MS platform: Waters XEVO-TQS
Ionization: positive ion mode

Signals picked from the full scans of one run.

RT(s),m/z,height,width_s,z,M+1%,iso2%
294,124.950,4.4e6,12,-,-,-
294,199.644,4.4e6,38,-,-,-
294,84.755,4.1e6,10,-,-,-
294,177.050,3.9e6,12,-,-,-
294,199.004,3.8e6,20,-,-,-
294,200.156,3.2e6,9,-,-,-
295,387.627,4.9e6,32,-,-,-
295,125.782,4.7e6,28,-,-,-
295,97.172,4.3e6,37,-,-,-
295,300.900,3.3e6,14,-,-,-
296,142.615,5.0e6,14,-,-,-
296,388.331,4.6e6,21,-,-,-
296,193.691,4.3e6,30,-,-,-
296,278.562,4.0e6,21,-,-,-
296,160.729,3.5e6,13,-,-,-
296,142.551,3.4e6,13,-,-,-
296,199.516,3.3e6,9,-,-,-
297,226.782,9.8e6,51,-,-,-
297,388.267,5.1e6,26,-,-,-
297,193.755,4.9e6,42,-,-,-
297,388.395,4.3e6,9,-,-,-
297,55.696,4.2e6,9,-,-,-
297,128.790,3.8e6,11,-,-,-
297,56.080,3.0e6,7,-,-,-
298,226.654,8.5e6,58,-,-,-
298,123.990,4.9e6,101,-,-,-
298,177.818,4.4e6,13,-,-,-
298,85.075,4.3e6,11,-,-,-
298,97.556,4.1e6,11,-,-,-
298,166.169,4.1e6,8,-,-,-
298,142.103,4.0e6,29,-,-,-
299,85.139,5.1e6,28,-,-,-
299,142.935,5.1e6,50,-,-,-
299,387.563,5.0e6,23,-,-,-
299,129.878,5.0e6,94,-,-,-
299,98.196,4.5e6,14,-,-,-
299,282.787,4.3e6,5,-,-,-
299,160.793,4.1e6,17,-,-,-
299,149.784,4.1e6,10,-,-,-
299,128.918,3.9e6,24,-,-,-
299,166.105,3.9e6,9,-,-,-
299,301.028,3.8e6,14,-,-,-
299,282.979,3.7e6,22,-,-,-
299,143.063,3.5e6,9,-,-,-
300,121.302,6.7e6,46,-,-,-
300,126.038,4.1e6,21,-,-,-
300,129.046,3.9e6,22,-,-,-
300,128.342,3.6e6,11,-,-,-
300,198.684,3.6e6,19,-,-,-
301,85.011,4.3e6,7,-,-,-
301,84.691,3.9e6,29,-,-,-
301,158.489,3.7e6,7,-,-,-
301,184.283,3.4e6,13,-,-,-
301,125.142,3.3e6,8,-,-,-
301,178.138,3.1e6,13,-,-,-
302,387.947,6.1e6,28,-,-,-
302,130.134,5.6e6,73,-,-,-
302,193.820,5.3e6,49,-,-,-
302,165.849,5.0e6,16,-,-,-
302,130.006,5.0e6,64,-,-,-
302,300.836,4.6e6,6,-,-,-
302,191.067,4.2e6,9,-,-,-
302,166.937,3.8e6,10,-,-,-
302,144.024,3.4e6,8,-,-,-
302,176.986,3.4e6,15,-,-,-
302,101.844,3.0e6,9,-,-,-
303,110.613,8.3e6,137,-,-,-
303,191.003,4.5e6,9,-,-,-
303,200.092,3.3e6,4,-,-,-
304,111.317,6.7e6,167,-,-,-
304,387.691,5.8e6,30,-,-,-
304,160.857,3.9e6,12,-,-,-
304,157.209,3.6e6,6,-,-,-
304,144.472,2.9e6,8,-,-,-
305,388.203,6.9e6,26,-,-,-
305,183.515,5.5e6,32,-,-,-
305,111.381,5.2e6,44,-,-,-
305,98.516,4.9e6,9,-,-,-
305,124.694,4.3e6,7,-,-,-
305,97.108,4.2e6,31,-,-,-
305,124.886,4.2e6,24,-,-,-
305,193.564,4.0e6,13,-,-,-
305,118.037,3.8e6,8,-,-,-
305,193.884,3.7e6,10,-,-,-
305,147.800,3.6e6,10,-,-,-
305,158.425,3.4e6,11,-,-,-
306,145.176,4.2e6,13,-,-,-
306,85.203,4.0e6,15,-,-,-
306,117.845,3.7e6,10,-,-,-
307,388.011,7.3e6,27,-,-,-
307,388.139,7.0e6,25,-,-,-
307,387.819,5.9e6,33,-,-,-
307,388.075,5.7e6,30,-,-,-
307,387.755,5.3e6,30,-,-,-
307,97.044,5.1e6,25,-,-,-
307,149.976,4.4e6,13,-,-,-
307,141.079,4.2e6,10,-,-,-
307,198.812,4.2e6,13,-,-,-
307,388.395,3.8e6,6,-,-,-
307,160.921,3.8e6,21,-,-,-
307,123.542,3.7e6,19,-,-,-
307,98.580,3.5e6,13,-,-,-
308,161.817,6.4e6,191,-,-,-
308,387.883,6.2e6,27,-,-,-
308,278.626,4.1e6,16,-,-,-
308,143.960,3.7e6,8,-,-,-
308,149.528,3.3e6,4,-,-,-
308,126.166,3.0e6,8,-,-,-
308,172.954,2.9e6,6,-,-,-
309,98.772,4.3e6,27,-,-,-
309,165.721,3.8e6,7,-,-,-
309,177.754,3.1e6,8,-,-,-
309,173.274,3.1e6,6,-,-,-
310,161.625,6.1e6,180,-,-,-
310,56.144,5.2e6,10,-,-,-
310,166.681,4.9e6,10,-,-,-
310,59.345,4.3e6,15,-,-,-
310,73.938,4.1e6,28,-,-,-
310,279.138,3.9e6,8,-,-,-
310,300.964,3.6e6,15,-,-,-
310,177.114,3.4e6,8,-,-,-
311,163.289,6.2e6,73,-,-,-
311,96.852,4.8e6,56,-,-,-
311,129.622,4.4e6,21,-,-,-
311,166.937,4.4e6,12,-,-,-
311,128.790,4.4e6,8,-,-,-
311,158.553,4.3e6,40,-,-,-
311,99.156,4.2e6,26,-,-,-
311,194.076,3.6e6,22,-,-,-
311,142.551,3.5e6,13,-,-,-
311,85.139,3.3e6,11,-,-,-
311,178.074,2.9e6,13,-,-,-
312,129.750,5.5e6,54,-,-,-
312,278.690,4.4e6,27,-,-,-
312,124.822,4.4e6,13,-,-,-
312,279.202,4.0e6,18,-,-,-
312,140.759,4.0e6,7,-,-,-
312,129.238,3.8e6,10,-,-,-
312,184.283,3.6e6,9,-,-,-
312,124.950,3.3e6,17,-,-,-
313,123.734,5.3e6,22,-,-,-
313,194.012,5.2e6,16,-,-,-
313,180.314,4.3e6,22,-,-,-
313,194.140,4.2e6,18,-,-,-
313,161.433,3.3e6,6,-,-,-
314,142.743,4.0e6,23,-,-,-
314,199.068,3.9e6,31,-,-,-
314,142.103,3.8e6,16,-,-,-
314,73.554,3.3e6,10,-,-,-
314,73.874,3.3e6,8,-,-,-
314,190.875,3.1e6,8,-,-,-
315,431.535,6.2e6,18,-,-,-
315,141.655,4.5e6,11,-,-,-
315,177.818,4.1e6,7,-,-,-
315,157.401,4.0e6,40,-,-,-
315,112.085,3.7e6,16,-,-,-
315,179.162,3.1e6,8,-,-,-
315,141.463,3.0e6,11,-,-,-
316,432.239,1.0e7,14,-,-,-
316,86.483,5.9e6,43,-,-,-
316,166.745,4.4e6,27,-,-,-
316,128.342,4.4e6,33,-,-,-
316,97.556,3.8e6,12,-,-,-
316,199.708,3.7e6,14,-,-,-
316,282.915,3.7e6,21,-,-,-
316,190.619,3.7e6,19,-,-,-
316,55.824,3.3e6,13,-,-,-
316,85.075,3.2e6,10,-,-,-
317,432.175,8.1e6,16,-,-,-
317,432.303,6.5e6,17,-,-,-
317,432.431,6.1e6,11,-,-,-
317,127.574,5.9e6,101,-,-,-
317,158.937,4.9e6,47,-,-,-
317,167.065,4.7e6,61,-,-,-
317,165.977,4.5e6,48,-,-,-
317,144.536,4.2e6,40,-,-,-
317,74.194,3.9e6,4,-,-,-
317,133.591,3.4e6,12,-,-,-
317,282.659,3.0e6,11,-,-,-
318,126.038,4.7e6,8,-,-,-
318,166.169,3.9e6,30,-,-,-
318,84.563,3.5e6,9,-,-,-
318,144.024,3.5e6,11,-,-,-
318,165.529,3.4e6,5,-,-,-
318,283.043,3.2e6,17,-,-,-
319,431.599,7.8e6,16,-,-,-
319,130.262,5.2e6,38,-,-,-
319,150.104,4.0e6,25,-,-,-
319,166.873,3.8e6,5,-,-,-
319,125.782,3.7e6,22,-,-,-
319,115.861,3.3e6,15,-,-,-
320,432.111,1.0e7,15,-,-,-
320,431.919,9.6e6,18,-,-,-
320,432.047,9.4e6,15,-,-,-
320,431.791,9.1e6,13,-,-,-
320,431.727,8.4e6,15,-,-,-
320,431.663,7.9e6,16,-,-,-
320,432.367,6.7e6,16,-,-,-
320,123.798,4.8e6,69,-,-,-
320,98.836,4.6e6,65,-,-,-
